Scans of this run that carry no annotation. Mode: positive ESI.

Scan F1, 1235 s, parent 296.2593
{100.039, 45%}, {100.060, 24%}, {120.028, 40%}, {120.148, 18%}, {130.937, 59%}, {130.974, 24%}, {140.186, 18%}, {147.082, 27%},
{194.079, 20%}, {213.019, 100%}

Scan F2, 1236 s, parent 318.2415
{105.067, 90%}, {105.091, 14%}, {119.083, 19%}, {139.077, 31%}, {142.080, 45%}, {157.084, 40%}, {178.085, 36%}, {207.101, 77%},
{207.155, 8%}, {318.237, 100%}

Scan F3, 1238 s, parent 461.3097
{107.033, 5%}, {163.073, 16%}, {164.076, 7%}, {177.087, 100%}, {178.089, 11%}, {193.118, 6%}, {208.103, 4%}, {253.141, 18%},
{277.804, 5%}, {282.171, 8%}

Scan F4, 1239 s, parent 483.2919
{110.098, 38%}, {123.075, 87%}, {126.024, 62%}, {131.092, 47%}, {149.096, 67%}, {193.966, 38%}, {195.964, 83%}, {341.165, 38%},
{379.208, 100%}, {380.211, 56%}

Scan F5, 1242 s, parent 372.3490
{102.055, 100%}, {116.069, 63%}, {118.082, 29%}, {133.101, 30%}, {145.098, 23%}, {166.067, 37%}, {326.338, 73%}, {327.348, 34%},
{336.312, 19%}, {357.357, 24%}

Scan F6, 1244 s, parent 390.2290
{100.039, 12%}, {105.072, 24%}, {107.086, 12%}, {109.064, 32%}, {109.101, 27%}, {119.086, 24%}, {126.018, 100%}, {129.069, 20%},
{154.050, 11%}, {159.115, 16%}

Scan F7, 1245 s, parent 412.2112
{117.067, 28%}, {120.056, 11%}, {121.012, 10%}, {139.076, 12%}, {163.028, 9%}, {165.094, 10%}, {230.843, 12%}, {313.155, 9%},
{394.189, 16%}, {412.213, 100%}

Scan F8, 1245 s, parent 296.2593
{111.140, 7%}, {121.099, 93%}, {123.074, 100%}, {139.108, 44%}, {177.092, 56%}, {182.823, 7%}, {186.179, 7%}, {220.054, 7%},
{249.193, 7%}, {257.268, 10%}

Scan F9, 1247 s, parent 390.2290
{100.038, 24%}, {105.071, 33%}, {107.086, 17%}, {109.066, 42%}, {109.102, 25%}, {112.038, 18%}, {119.083, 17%}, {126.018, 100%},
{144.090, 23%}, {159.117, 23%}

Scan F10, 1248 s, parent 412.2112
{131.082, 18%}, {144.092, 15%}, {165.087, 24%}, {210.188, 28%}, {245.094, 19%}, {254.065, 26%}, {269.179, 15%}, {290.029, 23%},
{394.182, 15%}, {412.214, 100%}

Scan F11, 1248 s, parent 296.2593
{105.066, 90%}, {106.075, 57%}, {107.088, 44%}, {111.088, 35%}, {116.058, 44%}, {160.963, 67%}, {201.155, 100%}, {205.975, 82%},
{223.161, 56%}, {246.867, 42%}

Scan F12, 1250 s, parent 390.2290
{100.038, 72%}, {105.068, 59%}, {109.063, 35%}, {109.099, 32%}, {112.038, 42%}, {123.081, 50%}, {126.018, 100%}, {128.064, 33%},
{131.084, 36%}, {141.071, 31%}

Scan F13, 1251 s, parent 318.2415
{107.080, 29%}, {117.068, 37%}, {119.084, 97%}, {130.073, 68%}, {131.087, 87%}, {144.994, 100%}, {145.025, 23%}, {165.119, 31%},
{167.104, 86%}, {173.126, 64%}

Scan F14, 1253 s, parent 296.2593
{120.046, 100%}, {130.058, 35%}, {133.108, 23%}, {135.119, 70%}, {177.086, 22%}, {195.067, 38%}, {243.215, 31%}, {247.019, 88%},
{256.084, 15%}, {256.293, 13%}

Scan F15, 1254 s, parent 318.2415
{149.907, 35%}, {167.854, 4%}, {178.120, 5%}, {197.061, 7%}, {227.851, 5%}, {263.158, 100%}, {263.205, 17%}, {263.312, 4%},
{292.029, 16%}, {318.239, 51%}

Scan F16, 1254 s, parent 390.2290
{109.064, 100%}, {112.038, 39%}, {121.063, 38%}, {126.019, 90%}, {129.064, 31%}, {168.085, 28%}, {179.086, 39%}, {181.055, 34%},
{182.076, 27%}, {244.115, 28%}

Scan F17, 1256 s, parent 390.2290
{100.034, 36%}, {107.083, 36%}, {109.102, 49%}, {112.041, 33%}, {126.017, 100%}, {128.060, 27%}, {154.044, 27%}, {155.093, 25%},
{172.114, 33%}, {213.160, 28%}

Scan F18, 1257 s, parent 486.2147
{109.063, 100%}, {119.080, 41%}, {151.086, 66%}, {154.053, 40%}, {162.042, 54%}, {168.034, 37%}, {179.091, 39%}, {181.095, 37%},
{194.107, 45%}, {391.168, 46%}

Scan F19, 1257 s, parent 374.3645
{107.081, 100%}, {109.098, 66%}, {122.084, 75%}, {165.089, 86%}, {167.106, 28%}, {247.090, 39%}, {312.300, 13%}, {326.340, 72%},
{326.389, 18%}, {327.333, 27%}

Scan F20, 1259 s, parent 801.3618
{157.102, 53%}, {159.119, 100%}, {171.115, 69%}, {187.115, 78%}, {197.131, 57%}, {213.126, 72%}, {224.147, 64%}, {241.125, 58%},
{294.149, 74%}, {322.141, 87%}

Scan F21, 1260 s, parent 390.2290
{109.065, 52%}, {112.035, 51%}, {126.018, 100%}, {133.101, 32%}, {137.094, 33%}, {139.041, 44%}, {142.042, 35%}, {144.091, 58%},
{156.091, 31%}, {211.017, 45%}

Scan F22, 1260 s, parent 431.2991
{136.063, 7%}, {150.076, 5%}, {163.073, 100%}, {164.076, 16%}, {165.085, 9%}, {177.086, 37%}, {178.093, 12%}, {179.103, 20%},
{209.115, 26%}, {210.120, 6%}

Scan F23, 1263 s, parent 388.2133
{100.040, 18%}, {105.071, 23%}, {109.065, 73%}, {109.098, 16%}, {126.018, 100%}, {131.084, 24%}, {133.100, 16%}, {135.121, 18%},
{137.098, 20%}, {165.049, 16%}

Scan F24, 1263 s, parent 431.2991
{109.063, 20%}, {163.071, 100%}, {164.071, 20%}, {177.090, 43%}, {180.108, 16%}, {193.087, 22%}, {209.109, 26%}, {281.170, 19%},
{327.218, 30%}, {348.110, 15%}

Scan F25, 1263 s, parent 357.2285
{133.098, 13%}, {151.065, 74%}, {163.077, 83%}, {163.119, 13%}, {164.073, 42%}, {164.120, 10%}, {187.102, 100%}, {188.111, 26%},
{226.947, 13%}, {340.353, 41%}

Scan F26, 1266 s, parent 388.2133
{105.067, 38%}, {109.065, 100%}, {119.082, 21%}, {121.102, 20%}, {126.019, 86%}, {131.085, 18%}, {137.095, 19%}, {141.069, 21%},
{143.088, 18%}, {159.115, 15%}

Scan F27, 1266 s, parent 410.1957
{109.064, 62%}, {115.050, 68%}, {147.994, 60%}, {153.981, 32%}, {160.075, 42%}, {177.161, 82%}, {195.050, 40%}, {285.179, 100%},
{286.195, 29%}, {288.184, 33%}

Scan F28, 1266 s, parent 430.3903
{136.064, 9%}, {163.072, 100%}, {165.090, 14%}, {177.087, 51%}, {178.088, 32%}, {209.112, 38%}, {239.125, 18%}, {285.166, 13%},
{311.294, 33%}, {312.292, 20%}

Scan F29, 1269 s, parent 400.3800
{112.035, 68%}, {119.048, 78%}, {126.021, 100%}, {129.071, 64%}, {131.082, 63%}, {155.086, 65%}, {171.080, 71%}, {190.133, 68%},
{221.134, 97%}, {400.376, 75%}

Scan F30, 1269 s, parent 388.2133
{109.063, 44%}, {112.038, 51%}, {126.019, 100%}, {129.069, 26%}, {135.115, 25%}, {165.080, 23%}, {179.083, 21%}, {239.990, 26%},
{242.114, 27%}, {287.079, 28%}

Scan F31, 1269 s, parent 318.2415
{104.068, 100%}, {109.096, 33%}, {120.090, 93%}, {137.095, 75%}, {157.930, 12%}, {191.148, 55%}, {191.186, 14%}, {282.864, 12%},
{301.276, 14%}, {318.240, 84%}

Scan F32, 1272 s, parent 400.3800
{126.018, 75%}, {129.068, 97%}, {131.089, 42%}, {166.078, 42%}, {169.097, 51%}, {177.063, 47%}, {215.133, 54%}, {224.114, 100%},
{233.132, 49%}, {340.347, 73%}

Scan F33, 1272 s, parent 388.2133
{100.037, 25%}, {104.055, 23%}, {109.066, 27%}, {112.038, 34%}, {126.017, 100%}, {128.058, 33%}, {129.075, 24%}, {159.117, 28%},
{193.067, 23%}, {271.142, 21%}

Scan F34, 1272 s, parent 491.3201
{120.040, 10%}, {130.064, 16%}, {149.026, 9%}, {149.066, 13%}, {158.056, 27%}, {164.076, 11%}, {177.088, 100%}, {178.090, 11%},
{195.099, 19%}, {253.151, 14%}

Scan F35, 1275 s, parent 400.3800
{103.050, 31%}, {105.069, 16%}, {155.081, 22%}, {193.091, 34%}, {199.147, 93%}, {233.129, 25%}, {340.369, 19%}, {393.473, 100%},
{393.652, 22%}, {400.381, 18%}

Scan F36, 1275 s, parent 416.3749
{104.104, 53%}, {116.026, 44%}, {121.026, 30%}, {132.103, 27%}, {149.026, 28%}, {150.910, 100%}, {158.062, 58%}, {166.097, 72%},
{177.084, 59%}, {271.115, 39%}

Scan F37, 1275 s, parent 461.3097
{105.072, 24%}, {107.038, 15%}, {136.093, 13%}, {163.071, 100%}, {177.087, 81%}, {179.099, 25%}, {180.058, 20%}, {209.117, 27%},
{253.144, 22%}, {376.234, 17%}

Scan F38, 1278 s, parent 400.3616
{105.068, 84%}, {121.100, 90%}, {126.022, 80%}, {141.067, 95%}, {146.104, 97%}, {154.043, 58%}, {191.144, 57%}, {210.105, 55%},
{222.130, 100%}, {340.349, 95%}

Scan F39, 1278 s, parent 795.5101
{193.124, 4%}, {195.094, 7%}, {199.105, 6%}, {200.118, 5%}, {289.967, 4%}, {296.082, 17%}, {320.185, 8%}, {373.123, 4%},
{380.275, 6%}, {795.513, 100%}

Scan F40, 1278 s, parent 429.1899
{109.060, 92%}, {153.011, 79%}, {164.093, 58%}, {177.087, 62%}, {181.115, 52%}, {193.127, 61%}, {207.095, 48%}, {231.179, 100%},
{275.027, 52%}, {311.294, 73%}

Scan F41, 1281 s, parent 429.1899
{107.087, 45%}, {111.076, 100%}, {119.088, 47%}, {166.096, 82%}, {167.080, 47%}, {177.093, 61%}, {178.092, 37%}, {249.256, 17%},
{311.294, 23%}, {312.299, 21%}

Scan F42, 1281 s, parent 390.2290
{105.067, 100%}, {109.064, 46%}, {126.016, 67%}, {135.094, 63%}, {142.075, 32%}, {158.106, 46%}, {161.100, 27%}, {164.865, 40%},
{213.158, 31%}, {283.120, 28%}

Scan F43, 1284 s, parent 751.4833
{146.983, 2%}, {147.081, 3%}, {157.103, 3%}, {193.126, 2%}, {233.062, 5%}, {241.051, 3%}, {463.240, 2%}, {551.305, 5%},
{747.926, 3%}, {751.487, 100%}

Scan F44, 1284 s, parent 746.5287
{107.090, 7%}, {123.040, 6%}, {133.079, 12%}, {195.112, 7%}, {227.200, 100%}, {228.203, 16%}, {244.132, 7%}, {354.184, 5%},
{452.163, 5%}, {594.349, 6%}

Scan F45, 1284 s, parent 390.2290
{107.087, 50%}, {115.049, 38%}, {121.065, 37%}, {138.096, 100%}, {156.084, 57%}, {169.049, 62%}, {195.116, 75%}, {195.145, 33%},
{204.098, 47%}, {213.070, 46%}

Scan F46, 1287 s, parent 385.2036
{109.066, 27%}, {126.015, 100%}, {147.095, 29%}, {163.065, 13%}, {165.086, 66%}, {177.097, 17%}, {180.054, 15%}, {184.119, 37%},
{205.203, 38%}, {313.177, 51%}

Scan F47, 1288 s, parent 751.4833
{104.073, 23%}, {107.052, 43%}, {161.090, 27%}, {327.192, 24%}, {392.359, 72%}, {483.235, 27%}, {604.286, 35%}, {702.375, 25%},
{723.408, 26%}, {751.485, 100%}

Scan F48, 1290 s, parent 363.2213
{105.001, 100%}, {107.073, 5%}, {151.072, 27%}, {153.176, 7%}, {177.089, 22%}, {178.037, 17%}, {180.107, 15%}, {259.257, 6%}

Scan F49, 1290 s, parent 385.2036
{107.083, 100%}, {117.067, 97%}, {126.019, 38%}, {156.087, 69%}, {157.836, 60%}, {157.865, 34%}, {165.079, 34%}, {165.109, 34%},
{216.100, 79%}, {383.031, 32%}

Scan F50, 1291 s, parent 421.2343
{123.114, 100%}, {123.148, 12%}, {193.118, 59%}, {214.042, 46%}, {223.134, 38%}, {237.096, 96%}, {239.121, 25%}, {245.145, 36%},
{365.140, 69%}, {421.233, 55%}

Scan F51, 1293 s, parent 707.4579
{120.965, 10%}, {199.144, 12%}, {257.108, 16%}, {315.145, 12%}, {365.136, 12%}, {385.181, 10%}, {475.262, 10%}, {507.293, 11%},
{508.288, 10%}, {707.464, 100%}

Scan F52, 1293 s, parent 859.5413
{169.882, 4%}, {189.090, 3%}, {215.078, 3%}, {315.180, 5%}, {519.072, 5%}, {596.294, 3%}, {635.341, 4%}, {773.432, 5%},
{774.433, 3%}, {859.543, 100%}

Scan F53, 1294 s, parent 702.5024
{166.078, 43%}, {197.126, 42%}, {199.026, 100%}, {227.198, 35%}, {228.199, 26%}, {264.047, 38%}, {279.100, 26%}, {432.283, 37%},
{511.324, 26%}, {551.340, 36%}

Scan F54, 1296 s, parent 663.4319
{177.082, 2%}, {320.270, 1%}, {322.114, 2%}, {348.120, 1%}, {419.381, 5%}, {426.150, 2%}, {463.250, 4%}, {465.253, 2%},
{658.777, 2%}, {663.432, 100%}

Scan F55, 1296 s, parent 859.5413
{140.114, 11%}, {155.062, 9%}, {178.093, 14%}, {214.121, 11%}, {345.116, 10%}, {407.190, 17%}, {428.203, 17%}, {441.293, 15%},
{442.297, 11%}, {859.547, 100%}

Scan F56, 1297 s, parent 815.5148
{135.077, 3%}, {177.089, 2%}, {235.113, 2%}, {362.139, 2%}, {551.311, 3%}, {568.284, 2%}, {729.410, 6%}, {730.411, 3%},
{731.396, 3%}, {815.515, 100%}

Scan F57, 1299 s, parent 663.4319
{111.112, 2%}, {145.103, 3%}, {180.116, 3%}, {182.095, 3%}, {232.123, 2%}, {335.176, 2%}, {384.149, 2%}, {463.253, 4%},
{523.468, 2%}, {663.430, 100%}

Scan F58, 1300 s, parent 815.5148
{112.046, 1%}, {185.076, 2%}, {213.102, 4%}, {230.112, 3%}, {287.145, 2%}, {399.206, 2%}, {442.294, 3%}, {463.260, 3%},
{729.408, 5%}, {815.518, 100%}

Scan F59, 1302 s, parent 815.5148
{117.090, 5%}, {230.101, 5%}, {277.078, 4%}, {282.099, 6%}, {288.128, 4%}, {322.277, 6%}, {450.220, 5%}, {645.452, 5%},
{683.391, 5%}, {815.511, 100%}

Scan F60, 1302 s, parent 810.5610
{100.014, 71%}, {133.088, 100%}, {177.085, 31%}, {247.208, 51%}, {284.136, 48%}, {515.242, 35%}, {594.240, 33%}, {620.099, 36%},
{667.361, 35%}, {793.517, 26%}

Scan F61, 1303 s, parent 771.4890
{140.073, 4%}, {154.979, 2%}, {156.078, 2%}, {199.097, 3%}, {243.115, 2%}, {259.113, 2%}, {290.149, 2%}, {685.384, 10%},
{686.392, 6%}, {771.492, 100%}

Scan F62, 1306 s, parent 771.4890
{111.044, 5%}, {142.054, 2%}, {184.103, 2%}, {199.094, 4%}, {243.117, 2%}, {287.142, 2%}, {507.277, 3%}, {511.319, 2%},
{685.375, 7%}, {771.489, 100%}

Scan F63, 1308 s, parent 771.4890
{111.042, 4%}, {158.080, 4%}, {200.096, 3%}, {281.110, 4%}, {283.184, 4%}, {287.137, 4%}, {685.388, 6%}, {686.369, 4%},
{765.439, 3%}, {771.493, 100%}

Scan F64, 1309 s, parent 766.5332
{121.066, 95%}, {127.905, 49%}, {133.086, 100%}, {149.092, 48%}, {149.132, 38%}, {177.102, 54%}, {193.115, 41%}, {203.140, 45%},
{249.105, 37%}, {706.407, 78%}

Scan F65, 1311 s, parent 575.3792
{177.086, 2%}, {178.087, 1%}, {205.096, 2%}, {280.065, 3%}, {375.203, 6%}, {376.199, 1%}, {423.519, 2%}, {531.359, 2%},
{569.489, 1%}, {575.378, 100%}

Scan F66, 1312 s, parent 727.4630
{139.076, 2%}, {186.087, 2%}, {216.106, 2%}, {257.126, 2%}, {463.253, 3%}, {479.245, 2%}, {601.336, 2%}, {641.349, 9%},
{642.360, 5%}, {727.461, 100%}

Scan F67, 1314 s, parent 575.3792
{110.027, 5%}, {121.102, 14%}, {134.993, 9%}, {179.026, 6%}, {179.071, 7%}, {198.137, 5%}, {264.128, 6%}, {405.220, 6%},
{425.225, 5%}, {575.377, 100%}

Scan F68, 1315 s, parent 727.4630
{111.042, 3%}, {170.090, 2%}, {243.116, 3%}, {271.153, 3%}, {273.129, 3%}, {287.154, 3%}, {463.240, 3%}, {641.345, 3%},
{642.363, 4%}, {727.462, 100%}

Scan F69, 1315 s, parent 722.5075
{109.063, 59%}, {131.069, 74%}, {133.088, 65%}, {135.082, 100%}, {149.093, 63%}, {156.071, 59%}, {173.135, 81%}, {177.115, 64%},
{706.471, 61%}, {722.508, 75%}

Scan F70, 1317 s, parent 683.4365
{111.043, 6%}, {155.067, 5%}, {199.097, 7%}, {245.129, 3%}, {419.220, 2%}, {436.224, 5%}, {597.326, 10%}, {598.325, 3%},
{611.312, 3%}, {683.439, 100%}

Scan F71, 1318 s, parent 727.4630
{177.086, 4%}, {215.093, 4%}, {243.120, 4%}, {281.148, 4%}, {348.166, 5%}, {375.201, 9%}, {392.191, 8%}, {463.265, 6%},
{641.342, 5%}, {727.467, 100%}

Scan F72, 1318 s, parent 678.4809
{111.081, 33%}, {117.084, 29%}, {119.049, 49%}, {121.064, 100%}, {133.085, 78%}, {177.101, 35%}, {247.202, 50%}, {291.230, 49%},
{328.034, 35%}, {597.321, 31%}

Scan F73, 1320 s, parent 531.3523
{129.047, 2%}, {135.006, 3%}, {152.072, 2%}, {154.074, 2%}, {177.083, 3%}, {254.127, 3%}, {394.184, 3%}, {421.185, 5%},
{529.834, 2%}, {531.351, 100%}

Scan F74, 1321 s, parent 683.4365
{155.066, 4%}, {170.090, 3%}, {227.124, 3%}, {243.116, 5%}, {244.123, 4%}, {303.141, 3%}, {419.224, 3%}, {597.324, 10%},
{598.323, 5%}, {683.435, 100%}

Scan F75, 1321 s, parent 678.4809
{117.064, 37%}, {118.073, 41%}, {121.062, 84%}, {133.087, 86%}, {147.079, 85%}, {149.095, 33%}, {163.113, 38%}, {247.209, 100%},
{291.230, 34%}, {678.490, 43%}

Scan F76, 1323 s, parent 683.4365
{127.034, 8%}, {141.046, 4%}, {155.072, 10%}, {243.118, 11%}, {256.051, 8%}, {597.322, 17%}, {598.327, 6%}, {611.333, 5%},
{662.891, 15%}, {683.436, 100%}

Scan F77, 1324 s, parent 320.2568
{105.068, 82%}, {105.110, 18%}, {118.076, 40%}, {129.070, 21%}, {171.019, 56%}, {171.995, 19%}, {190.812, 98%}, {195.984, 100%},
{259.733, 18%}, {275.077, 34%}

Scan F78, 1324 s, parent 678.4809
{107.088, 30%}, {111.038, 29%}, {121.065, 51%}, {131.072, 74%}, {133.085, 100%}, {163.105, 38%}, {247.215, 42%}, {253.149, 55%},
{267.142, 42%}, {275.114, 28%}

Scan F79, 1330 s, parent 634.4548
{103.056, 36%}, {109.064, 34%}, {119.051, 63%}, {121.065, 100%}, {123.081, 41%}, {133.083, 62%}, {189.165, 48%}, {209.111, 59%},
{216.921, 36%}, {247.205, 61%}

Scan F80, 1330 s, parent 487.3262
{109.097, 28%}, {110.056, 41%}, {151.080, 37%}, {152.028, 59%}, {177.086, 100%}, {185.122, 42%}, {203.079, 33%}, {207.167, 95%},
{253.133, 52%}, {317.175, 36%}

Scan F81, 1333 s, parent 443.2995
{107.080, 5%}, {111.044, 3%}, {115.075, 29%}, {143.085, 9%}, {164.074, 3%}, {166.081, 3%}, {192.983, 3%}, {206.965, 5%},
{224.136, 3%}, {443.298, 100%}

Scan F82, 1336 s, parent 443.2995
{115.075, 100%}, {119.081, 28%}, {151.079, 12%}, {152.055, 25%}, {159.122, 15%}, {180.000, 35%}, {181.083, 27%}, {197.129, 36%},
{241.106, 16%}, {263.986, 24%}

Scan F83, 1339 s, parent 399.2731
{157.098, 69%}, {171.120, 100%}, {182.089, 73%}, {183.962, 32%}, {188.117, 47%}, {254.079, 77%}, {265.897, 29%}, {280.169, 32%},
{289.335, 31%}, {391.804, 47%}

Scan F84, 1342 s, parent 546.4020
{119.082, 31%}, {121.064, 100%}, {122.067, 22%}, {133.088, 38%}, {135.080, 61%}, {147.093, 27%}, {151.146, 22%}, {165.088, 22%},
{177.082, 23%}, {361.277, 19%}

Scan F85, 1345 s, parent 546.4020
{107.088, 27%}, {121.066, 57%}, {125.059, 39%}, {133.079, 28%}, {147.090, 36%}, {148.078, 31%}, {175.100, 29%}, {177.088, 100%},
{243.141, 24%}, {247.208, 46%}

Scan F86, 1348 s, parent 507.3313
{111.036, 4%}, {112.052, 4%}, {155.064, 5%}, {185.098, 3%}, {243.121, 4%}, {287.145, 3%}, {421.222, 8%}, {422.214, 5%},
{435.235, 3%}, {507.333, 100%}

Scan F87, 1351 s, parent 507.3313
{111.044, 8%}, {112.048, 10%}, {155.070, 6%}, {165.090, 4%}, {171.065, 9%}, {200.101, 8%}, {215.081, 5%}, {280.126, 4%},
{421.218, 10%}, {507.330, 100%}

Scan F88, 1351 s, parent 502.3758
{112.048, 32%}, {119.083, 29%}, {121.062, 89%}, {121.098, 36%}, {133.084, 56%}, {163.114, 33%}, {164.115, 29%}, {177.083, 100%},
{247.199, 42%}, {290.237, 52%}

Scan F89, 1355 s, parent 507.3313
{112.047, 6%}, {124.993, 8%}, {155.065, 13%}, {158.040, 15%}, {171.063, 8%}, {187.096, 8%}, {284.338, 6%}, {343.301, 6%},
{421.228, 10%}, {507.328, 100%}

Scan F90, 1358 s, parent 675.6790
{100.073, 24%}, {109.101, 33%}, {111.079, 19%}, {121.100, 45%}, {135.116, 31%}, {149.131, 20%}, {321.317, 35%}, {322.319, 26%},
{338.342, 100%}, {339.344, 61%}

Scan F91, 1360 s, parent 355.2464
{111.064, 16%}, {123.068, 5%}, {138.077, 7%}, {148.060, 8%}, {165.089, 100%}, {166.089, 20%}, {181.120, 30%}, {182.118, 12%}

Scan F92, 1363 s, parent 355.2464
{128.059, 44%}, {138.073, 21%}, {153.085, 12%}, {165.086, 100%}, {166.086, 34%}, {176.149, 43%}, {177.083, 24%}, {185.059, 20%},
{220.095, 12%}, {263.134, 16%}

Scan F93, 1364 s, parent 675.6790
{109.103, 37%}, {111.080, 32%}, {111.115, 26%}, {114.092, 24%}, {121.102, 21%}, {135.117, 23%}, {149.131, 57%}, {321.310, 39%},
{338.342, 100%}, {339.345, 46%}

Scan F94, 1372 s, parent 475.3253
{177.088, 100%}, {178.090, 11%}, {193.119, 14%}, {207.099, 6%}, {253.140, 5%}

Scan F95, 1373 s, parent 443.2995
{177.088, 100%}, {178.091, 15%}, {179.100, 4%}, {193.119, 18%}, {194.121, 4%}

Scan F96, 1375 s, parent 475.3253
{177.088, 100%}, {178.090, 12%}, {193.120, 14%}, {207.099, 7%}, {253.142, 5%}

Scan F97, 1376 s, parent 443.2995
{177.087, 100%}, {178.088, 11%}, {193.119, 31%}

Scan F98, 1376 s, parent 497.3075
{112.033, 2%}, {177.091, 3%}, {179.102, 2%}, {221.122, 3%}, {361.201, 3%}, {379.206, 2%}, {423.234, 3%}, {443.179, 2%},
{465.276, 6%}, {497.306, 100%}

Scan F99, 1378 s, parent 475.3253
{177.088, 100%}, {178.091, 12%}, {193.119, 11%}, {207.098, 7%}, {253.140, 6%}, {329.193, 6%}

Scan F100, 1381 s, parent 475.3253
{123.067, 4%}, {177.088, 100%}, {178.090, 14%}, {193.119, 13%}, {207.099, 8%}, {253.140, 6%}, {329.195, 12%}

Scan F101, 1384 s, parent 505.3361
{177.088, 100%}, {178.090, 11%}, {193.120, 11%}, {207.098, 4%}, {223.130, 6%}, {253.141, 5%}

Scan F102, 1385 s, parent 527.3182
{177.088, 100%}, {178.089, 10%}, {193.124, 9%}, {221.116, 4%}, {465.282, 14%}, {466.282, 4%}, {467.298, 4%}, {497.308, 4%},
{498.303, 7%}, {527.317, 73%}

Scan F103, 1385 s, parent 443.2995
{107.032, 5%}, {136.059, 6%}, {148.063, 13%}, {163.076, 11%}, {177.088, 100%}, {178.090, 7%}, {179.102, 5%}, {193.122, 16%},
{253.146, 6%}, {255.113, 5%}

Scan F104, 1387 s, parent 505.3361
{177.088, 100%}, {178.091, 12%}, {193.119, 12%}, {207.099, 6%}, {223.129, 4%}, {253.141, 10%}

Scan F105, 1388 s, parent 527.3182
{123.068, 7%}, {163.075, 6%}, {177.089, 100%}, {178.092, 8%}, {179.108, 5%}, {465.281, 7%}, {466.288, 7%}, {467.296, 7%},
{497.310, 11%}, {527.319, 82%}

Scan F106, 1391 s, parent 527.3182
{177.087, 100%}, {180.087, 6%}, {193.124, 5%}, {253.140, 7%}, {297.151, 4%}, {465.272, 13%}, {466.293, 5%}, {469.288, 7%},
{497.316, 7%}, {527.318, 60%}

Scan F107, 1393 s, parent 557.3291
{177.087, 100%}, {178.093, 7%}, {191.102, 8%}, {193.119, 11%}, {221.114, 10%}, {319.155, 7%}, {336.156, 7%}, {351.168, 6%},
{527.326, 6%}, {557.330, 55%}

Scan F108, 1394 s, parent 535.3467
{123.066, 5%}, {177.088, 100%}, {178.087, 11%}, {193.117, 9%}, {207.099, 8%}, {223.130, 7%}, {253.142, 11%}

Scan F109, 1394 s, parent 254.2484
{100.079, 100%}, {106.034, 7%}, {107.084, 53%}, {109.098, 13%}, {114.090, 49%}, {159.832, 7%}, {201.791, 10%}, {204.072, 7%},
{220.061, 6%}

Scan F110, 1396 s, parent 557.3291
{148.060, 10%}, {150.079, 8%}, {177.087, 100%}, {193.113, 5%}, {207.094, 9%}, {221.113, 6%}, {276.128, 6%}, {435.261, 9%},
{528.312, 9%}, {557.325, 62%}

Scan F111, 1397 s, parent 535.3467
{177.088, 100%}, {178.090, 12%}, {193.121, 10%}, {207.099, 4%}, {223.125, 5%}, {253.136, 11%}

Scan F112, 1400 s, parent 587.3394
{135.071, 10%}, {164.098, 11%}, {177.084, 85%}, {221.110, 28%}, {338.339, 11%}, {394.232, 14%}, {403.233, 15%}, {422.247, 11%},
{462.240, 14%}, {587.338, 100%}

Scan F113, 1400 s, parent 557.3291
{163.075, 34%}, {165.084, 13%}, {177.088, 100%}, {191.115, 22%}, {207.100, 15%}, {231.169, 13%}, {256.172, 13%}, {291.153, 31%},
{307.176, 12%}, {527.299, 11%}

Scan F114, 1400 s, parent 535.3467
{147.061, 14%}, {165.089, 15%}, {177.089, 100%}, {177.202, 5%}, {178.085, 12%}, {181.122, 6%}, {203.980, 10%}, {253.130, 16%},
{349.248, 6%}, {456.264, 16%}

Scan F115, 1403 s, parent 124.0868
{104.960, 100%}

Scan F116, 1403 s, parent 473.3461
{109.064, 34%}, {137.073, 27%}, {163.072, 25%}, {165.086, 22%}, {177.090, 100%}, {193.119, 27%}, {210.120, 24%}, {318.202, 34%},
{337.229, 30%}, {473.347, 47%}

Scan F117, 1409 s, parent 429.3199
{109.063, 12%}, {109.101, 18%}, {111.080, 15%}, {156.091, 27%}, {163.073, 10%}, {165.093, 9%}, {177.091, 37%}, {295.186, 18%},
{350.122, 13%}, {429.322, 100%}

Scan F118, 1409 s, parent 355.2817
{102.052, 10%}, {165.095, 100%}, {231.131, 11%}, {251.896, 9%}, {252.291, 10%}, {312.872, 11%}, {339.236, 59%}, {339.287, 24%},
{340.836, 9%}, {343.362, 9%}

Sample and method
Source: Salinispora
Acquired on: 6520 Quadrupole Time-of-Flight LC/MS
Study: Molecular networking and pattern-based genome mining improves discovery of biosynthetic gene clusters and their products from Salinispora
Keywords: Salinispora, Marine Bacteria
MassIVE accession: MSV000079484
